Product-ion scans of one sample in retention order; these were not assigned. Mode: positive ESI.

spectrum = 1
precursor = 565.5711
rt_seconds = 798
#m/z, Relative intensity
282.2814, 1.000
565.5781, 0.590
310.3136, 0.535
311.3156, 0.356
281.2932, 0.319
312.3238, 0.204
299.3089, 0.185
562.4236, 0.173
563.4667, 0.170
402.9772, 0.164
562.5067, 0.164
327.3424, 0.137
283.2965, 0.125
300.2867, 0.119
309.3237, 0.112
97.0842, 0.109
309.8630, 0.103
155.1053, 0.097
545.5161, 0.094
266.2535, 0.088
188.1059, 0.085
294.1039, 0.085
202.1222, 0.082
217.1436, 0.082
352.1778, 0.082
284.2928, 0.076
297.0921, 0.076
321.2833, 0.076
491.1613, 0.076
547.5426, 0.076
496.3445, 0.073
549.4202, 0.073
563.1844, 0.073
331.3384, 0.067
264.2704, 0.064
517.4481, 0.064

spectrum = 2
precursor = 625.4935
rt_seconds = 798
#m/z, Relative intensity
625.4937, 1.000
95.0836, 0.159
623.4711, 0.147
623.5010, 0.137
622.4013, 0.125
360.0473, 0.116
621.4135, 0.109
81.0688, 0.094
294.2334, 0.084
516.8507, 0.084
540.0089, 0.084
315.2367, 0.081
319.2287, 0.081
606.5728, 0.081
86.0950, 0.078
161.1276, 0.078
191.1115, 0.078
216.1873, 0.078
623.9749, 0.078
264.2759, 0.075
384.3093, 0.075
521.2832, 0.075
345.3318, 0.072
216.9864, 0.066
292.1788, 0.066
475.9829, 0.066
307.2092, 0.062
223.0636, 0.059
345.2423, 0.059
526.5925, 0.059
600.4237, 0.059
357.2739, 0.056
393.2177, 0.056
415.2728, 0.056
537.3037, 0.056
268.2982, 0.050

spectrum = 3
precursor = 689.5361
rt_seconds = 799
#m/z, Relative intensity
689.5361, 1.000
687.5065, 0.118
686.5449, 0.078
685.5508, 0.041
353.2641, 0.037
687.5914, 0.029
272.1971, 0.029
173.1410, 0.023
175.1403, 0.021
331.2123, 0.021
108.0211, 0.021
308.2614, 0.021
138.0640, 0.020
365.2765, 0.020
438.2842, 0.020
137.1348, 0.019
383.1967, 0.019
686.4621, 0.019
686.6627, 0.019
380.2532, 0.019
387.1978, 0.019
687.8795, 0.019
157.1232, 0.018
501.4002, 0.017
685.2080, 0.017
155.0784, 0.017
319.2156, 0.017
439.3019, 0.017
529.3593, 0.017
669.5964, 0.017
314.2746, 0.016
663.4260, 0.016
669.5228, 0.016
187.1500, 0.015
309.1679, 0.015
598.4546, 0.015

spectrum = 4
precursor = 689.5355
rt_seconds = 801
#m/z, Relative intensity
689.5311, 1.000
687.5266, 0.222
686.5425, 0.204
686.5859, 0.118
687.3660, 0.074
687.4541, 0.074
686.4769, 0.052
331.2689, 0.050
293.1909, 0.049
474.3214, 0.044
549.8559, 0.044
214.1370, 0.040
377.2336, 0.040
250.2617, 0.039
655.5001, 0.039
282.2761, 0.035
556.3396, 0.035
82.9426, 0.034
369.3532, 0.034
546.5049, 0.034
673.5287, 0.034
173.1260, 0.032
278.2393, 0.032
125.1077, 0.031
547.3934, 0.031
434.0841, 0.030
446.3669, 0.030
545.4562, 0.030
674.4811, 0.030
423.3103, 0.028
430.0898, 0.028
263.1655, 0.027
316.1375, 0.027
675.6079, 0.027
687.6169, 0.027
355.3282, 0.026

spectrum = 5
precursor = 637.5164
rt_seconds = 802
#m/z, Relative intensity
637.5167, 1.000
330.2545, 0.295
331.2502, 0.083
262.2512, 0.072
634.5194, 0.065
635.4822, 0.056
618.4858, 0.054
635.5426, 0.054
634.4406, 0.053
324.1582, 0.048
161.1309, 0.045
125.1372, 0.044
81.0302, 0.041
280.1469, 0.040
577.5037, 0.040
618.5515, 0.037
376.1911, 0.036
497.4544, 0.036
556.3666, 0.036
634.3506, 0.036
362.2427, 0.035
137.0066, 0.034
250.1960, 0.034
111.0901, 0.031
249.2252, 0.031
273.1763, 0.031
298.2852, 0.031
624.4513, 0.031
125.0968, 0.028
354.3712, 0.028
571.4951, 0.028
596.0203, 0.028
271.2457, 0.027
294.1576, 0.027
634.1709, 0.027
213.1110, 0.026

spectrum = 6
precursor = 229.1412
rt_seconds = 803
#m/z, Relative intensity
229.1431, 1.000
137.9872, 0.101
119.9755, 0.089
180.9635, 0.089
161.0153, 0.086
190.1078, 0.083
189.1100, 0.080
142.9969, 0.071
174.1091, 0.071
205.9764, 0.037
163.9654, 0.034

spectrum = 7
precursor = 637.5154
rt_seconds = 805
#m/z, Relative intensity
637.5113, 1.000
330.2523, 0.379
634.5452, 0.086
634.4944, 0.083
331.2538, 0.063
332.2647, 0.053
635.1470, 0.041
179.1879, 0.039
635.5039, 0.034
175.1150, 0.033
308.2441, 0.029
464.5268, 0.028
635.4429, 0.028
313.2799, 0.026
622.8735, 0.026
635.1022, 0.025
134.0978, 0.024
376.1964, 0.024
578.4664, 0.023
188.1524, 0.023
195.0427, 0.023
634.4392, 0.023
129.0878, 0.021
265.2145, 0.020
297.2340, 0.020
529.4807, 0.020
86.0938, 0.019
245.2308, 0.019
327.2357, 0.019
333.2318, 0.019
341.2143, 0.019
406.3876, 0.019
257.0625, 0.018
300.1657, 0.018
591.5374, 0.018
592.4995, 0.018

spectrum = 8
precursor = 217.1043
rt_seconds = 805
#m/z, Relative intensity
217.1075, 1.000
175.0868, 0.117

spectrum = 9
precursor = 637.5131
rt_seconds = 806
#m/z, Relative intensity
637.5129, 1.000
330.2521, 0.241
331.2576, 0.071
634.4893, 0.057
635.5184, 0.051
635.4569, 0.050
634.1378, 0.028
617.5458, 0.024
618.4119, 0.021
299.2517, 0.020
135.1212, 0.019
616.6470, 0.018
620.2111, 0.018
258.1166, 0.017
117.0946, 0.016
285.1978, 0.016
545.0446, 0.016
263.2325, 0.015
301.2785, 0.015
593.0159, 0.015
260.8708, 0.015
486.8095, 0.015
498.3969, 0.015
514.2892, 0.015
628.3594, 0.014
90.0568, 0.014
139.1127, 0.014
635.1381, 0.014
165.0850, 0.013
308.2819, 0.013
407.3041, 0.013
620.4548, 0.013
407.2156, 0.012

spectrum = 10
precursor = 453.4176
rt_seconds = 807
#m/z, Relative intensity
453.4171, 1.000
253.2877, 0.042
451.2843, 0.036
295.1624, 0.034
421.8831, 0.033
415.2818, 0.031
421.3079, 0.029
309.0429, 0.024
398.3063, 0.024
364.1451, 0.023
187.0321, 0.020
299.2435, 0.020
411.3742, 0.020
434.2353, 0.019
241.0192, 0.017

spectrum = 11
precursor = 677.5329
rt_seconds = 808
#m/z, Relative intensity
677.5325, 1.000
675.5675, 0.062
674.5374, 0.048
675.2108, 0.035
339.2443, 0.030
99.0804, 0.024
493.3459, 0.022
675.4651, 0.022
675.5049, 0.021
299.2598, 0.020
264.1760, 0.019
674.5856, 0.018
101.0741, 0.017
258.1597, 0.016
673.6129, 0.016
305.8743, 0.015
532.6989, 0.015
657.4749, 0.015
660.6516, 0.015
322.2213, 0.015
481.3154, 0.015
221.2294, 0.014
123.0817, 0.014
458.8074, 0.014
175.1358, 0.013
292.8467, 0.013
365.7503, 0.013
377.2706, 0.013
648.0955, 0.013
246.1424, 0.013
438.2792, 0.013
317.2073, 0.012
564.0556, 0.012
603.3870, 0.012
675.3394, 0.012

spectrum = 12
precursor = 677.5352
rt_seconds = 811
#m/z, Relative intensity
677.5273, 1.000
675.5403, 0.079
674.5327, 0.070
675.4864, 0.057
675.3706, 0.048
365.9971, 0.047
355.3495, 0.044
661.4464, 0.037
267.1826, 0.036
108.0870, 0.035
299.0634, 0.033
250.2556, 0.032
221.1808, 0.031
305.8754, 0.031
398.3362, 0.031
542.1989, 0.031
81.0331, 0.028
438.2888, 0.028
485.3480, 0.028
662.9254, 0.028
675.6241, 0.028
81.0689, 0.026
102.0796, 0.026
142.9344, 0.026
302.8565, 0.026
673.5925, 0.026
512.6904, 0.025
526.3602, 0.025
353.3246, 0.024
415.9393, 0.024
443.3415, 0.024
656.5663, 0.024
191.1815, 0.023
339.2569, 0.021

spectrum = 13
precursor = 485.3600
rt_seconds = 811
#m/z, Relative intensity
485.3583, 1.000
104.9936, 0.336
227.1281, 0.088
471.3305, 0.088
127.0342, 0.078
354.8157, 0.078
412.3256, 0.061
464.2429, 0.061
475.1405, 0.061
209.1160, 0.058
411.2517, 0.058
411.3217, 0.058
468.4190, 0.058
173.0815, 0.054
482.8306, 0.054
482.4406, 0.051

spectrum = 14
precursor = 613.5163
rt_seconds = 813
#m/z, Relative intensity
613.5096, 1.000
611.4988, 0.355
437.3135, 0.117
611.5404, 0.114
387.3104, 0.105
610.4843, 0.105
117.0709, 0.102
610.5245, 0.095
101.0688, 0.089
364.3716, 0.089
243.2060, 0.086
413.3512, 0.086
592.6277, 0.086
250.1992, 0.083
334.2742, 0.083
384.3694, 0.083
347.3177, 0.079
389.2470, 0.079
548.4843, 0.079
269.2065, 0.076
460.2879, 0.076
135.1157, 0.073
391.2170, 0.073
357.2746, 0.070
388.3731, 0.070
551.2700, 0.070
331.2498, 0.063
107.0847, 0.060
429.4391, 0.060
592.3309, 0.060
327.3057, 0.057
333.2753, 0.057
207.1759, 0.054
302.2955, 0.054
511.3047, 0.054
598.5691, 0.054

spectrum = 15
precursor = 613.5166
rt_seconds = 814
#m/z, Relative intensity
613.5195, 1.000
611.5013, 0.253
610.5161, 0.129
610.4526, 0.100
570.5052, 0.080
610.4138, 0.074
418.2482, 0.068
215.1436, 0.066
253.1812, 0.062
524.4343, 0.060
263.2472, 0.058
550.2926, 0.058
95.0848, 0.056
331.7254, 0.056
611.5850, 0.054
119.0857, 0.050
172.1247, 0.048
231.2137, 0.048
289.2730, 0.048
481.3462, 0.048
559.4227, 0.048
593.4954, 0.048
334.2791, 0.046
161.1348, 0.044
411.3224, 0.044
421.3766, 0.044
264.1696, 0.042
361.2326, 0.042
261.2484, 0.040
333.2660, 0.040
449.2945, 0.040
296.2588, 0.038
569.4856, 0.038
609.5541, 0.038
242.8578, 0.036
253.1363, 0.036

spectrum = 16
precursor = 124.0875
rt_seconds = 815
#m/z, Relative intensity
124.0877, 1.000
83.0620, 0.037

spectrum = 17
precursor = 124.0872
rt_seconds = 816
#m/z, Relative intensity
124.0871, 1.000
107.0522, 0.030

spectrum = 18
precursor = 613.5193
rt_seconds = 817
#m/z, Relative intensity
613.5174, 1.000
611.5158, 0.531
263.1729, 0.185
370.3508, 0.100
355.2577, 0.095
611.5966, 0.088
335.1432, 0.083
348.2547, 0.078
596.5540, 0.075
610.8378, 0.073
446.2805, 0.070
610.4832, 0.070
291.2223, 0.068
335.3099, 0.068
492.5874, 0.068
537.6680, 0.068
150.1010, 0.065
303.2346, 0.065
307.2656, 0.065
594.4954, 0.065
343.2727, 0.063
377.3066, 0.063
559.3262, 0.063
369.3498, 0.060
370.2248, 0.058
520.9937, 0.058
330.2438, 0.053
133.0870, 0.050
191.1807, 0.050
300.2437, 0.050
334.1482, 0.048
558.3771, 0.048
566.6641, 0.048
610.4128, 0.048
611.8940, 0.048
204.1394, 0.045

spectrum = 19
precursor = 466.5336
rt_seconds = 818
#m/z, Relative intensity
466.5369, 1.000
390.8090, 0.057
210.0084, 0.055
107.0846, 0.047
297.1244, 0.047
209.8006, 0.045
279.1251, 0.044
464.3664, 0.044
463.4742, 0.036
463.3751, 0.032
396.2414, 0.023

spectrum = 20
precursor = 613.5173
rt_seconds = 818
#m/z, Relative intensity
613.5204, 1.000
611.5013, 0.919
204.1012, 0.156
370.2308, 0.156
277.0397, 0.139
611.4274, 0.139
272.1729, 0.113
210.1008, 0.099
303.2375, 0.096
538.4635, 0.093
175.1534, 0.087
523.3984, 0.087
328.3385, 0.081
133.0854, 0.075
320.2708, 0.070
381.2757, 0.070
383.2548, 0.070
466.5204, 0.070
545.5504, 0.070
574.2996, 0.070
147.1161, 0.067
611.9861, 0.061
135.0759, 0.058
149.0965, 0.058
272.2395, 0.058
315.2657, 0.058
323.1399, 0.058
329.2548, 0.058
333.2708, 0.058
337.2810, 0.058
390.1966, 0.058
392.2266, 0.058
586.4149, 0.058
267.2748, 0.055
282.2761, 0.055
379.3333, 0.055

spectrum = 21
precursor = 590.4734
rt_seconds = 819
#m/z, Relative intensity
590.4763, 1.000
587.5469, 0.972
588.5507, 0.407
588.5071, 0.271
348.2534, 0.168
588.4611, 0.101
577.4464, 0.071
500.4305, 0.062
142.9360, 0.059
178.1124, 0.055
282.3192, 0.055
564.4383, 0.055
574.5064, 0.052
281.1020, 0.047
573.5114, 0.047
587.4056, 0.047
572.5076, 0.046
587.6824, 0.046
113.1293, 0.044
587.4498, 0.044
325.2766, 0.043
433.4099, 0.043
197.0164, 0.040
227.1025, 0.040
336.3221, 0.040

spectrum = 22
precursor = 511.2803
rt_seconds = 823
#m/z, Relative intensity
142.9391, 1.000
508.5853, 0.570
160.9493, 0.190
495.4114, 0.156
493.4537, 0.118
364.1743, 0.110
162.8101, 0.105
235.1266, 0.105
272.2888, 0.101
465.5328, 0.101
491.4455, 0.101
314.7986, 0.097
271.2317, 0.089
308.8074, 0.089
344.7687, 0.089
509.2687, 0.089
414.3808, 0.084
435.2442, 0.084
132.0770, 0.076
372.8287, 0.072
437.3923, 0.072
509.5827, 0.072
257.2302, 0.063
505.8093, 0.059
489.7944, 0.046

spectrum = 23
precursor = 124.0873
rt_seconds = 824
#m/z, Relative intensity
124.0869, 1.000
84.0420, 0.016

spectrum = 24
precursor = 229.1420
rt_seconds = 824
#m/z, Relative intensity
229.1419, 1.000
187.1454, 0.080
211.1208, 0.071
149.0703, 0.069
184.8897, 0.052
189.0054, 0.036

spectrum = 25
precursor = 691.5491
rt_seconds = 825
#m/z, Relative intensity
691.5468, 1.000
689.5753, 0.032
688.6115, 0.023
689.5049, 0.021
688.5535, 0.019
123.1226, 0.015
445.5060, 0.015
688.4391, 0.014
583.1546, 0.012
388.2574, 0.012
685.9101, 0.011
306.2536, 0.011
386.2969, 0.011
363.2824, 0.011
463.4426, 0.011
670.4283, 0.011
688.4969, 0.011
79.0535, 0.010
390.2285, 0.010
689.6251, 0.010
383.3320, 0.010
346.2167, 0.009
191.0719, 0.009
356.3451, 0.009
525.2839, 0.009
677.6069, 0.009
233.2326, 0.009
329.1849, 0.009
445.3704, 0.009
452.3026, 0.008
149.1348, 0.008
232.1349, 0.008
275.2699, 0.008
366.1808, 0.008

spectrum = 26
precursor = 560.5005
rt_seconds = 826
#m/z, Relative intensity
560.5015, 1.000
557.4615, 0.119
558.4956, 0.106
309.1448, 0.086
394.2096, 0.075
463.3286, 0.073
531.5413, 0.073
557.3005, 0.065
293.1036, 0.054
175.0597, 0.052
551.6351, 0.052
303.3145, 0.047
239.0903, 0.045
342.2143, 0.045
544.4388, 0.043
531.3269, 0.041
557.4064, 0.041
557.5114, 0.039
387.3740, 0.037
415.3776, 0.037
496.5446, 0.037
469.3145, 0.030
402.9955, 0.028
552.8629, 0.028
390.8249, 0.026
514.4677, 0.026
213.0564, 0.024

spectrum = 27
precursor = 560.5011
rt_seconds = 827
#m/z, Relative intensity
560.4991, 1.000
557.4759, 0.170
542.3733, 0.130
558.4701, 0.118
140.0402, 0.073
264.2343, 0.068
268.2852, 0.061
555.3320, 0.059
277.2585, 0.057
558.2834, 0.057
147.1022, 0.050
323.2731, 0.050
540.4706, 0.047
541.4727, 0.047
370.3368, 0.045
405.1421, 0.042
557.3086, 0.038
282.2789, 0.033
339.7236, 0.031
534.2141, 0.031

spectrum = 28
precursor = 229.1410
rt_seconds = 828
#m/z, Relative intensity
229.1428, 1.000
182.9822, 0.162
147.0981, 0.129
163.9660, 0.108
181.9614, 0.095
148.0907, 0.091

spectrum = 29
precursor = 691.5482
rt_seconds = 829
#m/z, Relative intensity
691.5491, 1.000
353.2650, 0.014
361.2736, 0.010
354.2669, 0.007

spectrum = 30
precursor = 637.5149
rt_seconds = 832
#m/z, Relative intensity
637.5160, 1.000
330.2605, 0.122
634.4670, 0.071
487.3406, 0.064
99.0826, 0.057
635.5154, 0.057
634.6230, 0.052
171.9950, 0.041
466.8004, 0.039
405.3931, 0.038
230.0828, 0.037
267.1787, 0.036
635.4203, 0.035
397.2600, 0.034
165.0933, 0.031
551.3233, 0.031
151.0722, 0.030
164.1546, 0.030
535.5762, 0.030
360.7537, 0.029
390.2533, 0.029
634.5452, 0.027
332.2652, 0.025
467.3204, 0.025
192.1193, 0.024
264.2670, 0.024
308.2681, 0.024
212.7736, 0.022
552.4606, 0.022
331.2568, 0.021
590.4521, 0.021
416.3451, 0.020
257.2456, 0.019
407.2977, 0.019
517.0496, 0.019
520.4952, 0.019

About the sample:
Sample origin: Mus musculus
Instrument: maXis
Preparation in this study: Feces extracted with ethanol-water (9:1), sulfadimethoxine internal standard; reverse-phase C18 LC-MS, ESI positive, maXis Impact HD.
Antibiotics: none
Time: 5 months
Material: feces
Method: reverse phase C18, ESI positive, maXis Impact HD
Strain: FVB
Extract: ethanol-water (9:1)
Treatment: normal chow diet
Health: FVB none
Project: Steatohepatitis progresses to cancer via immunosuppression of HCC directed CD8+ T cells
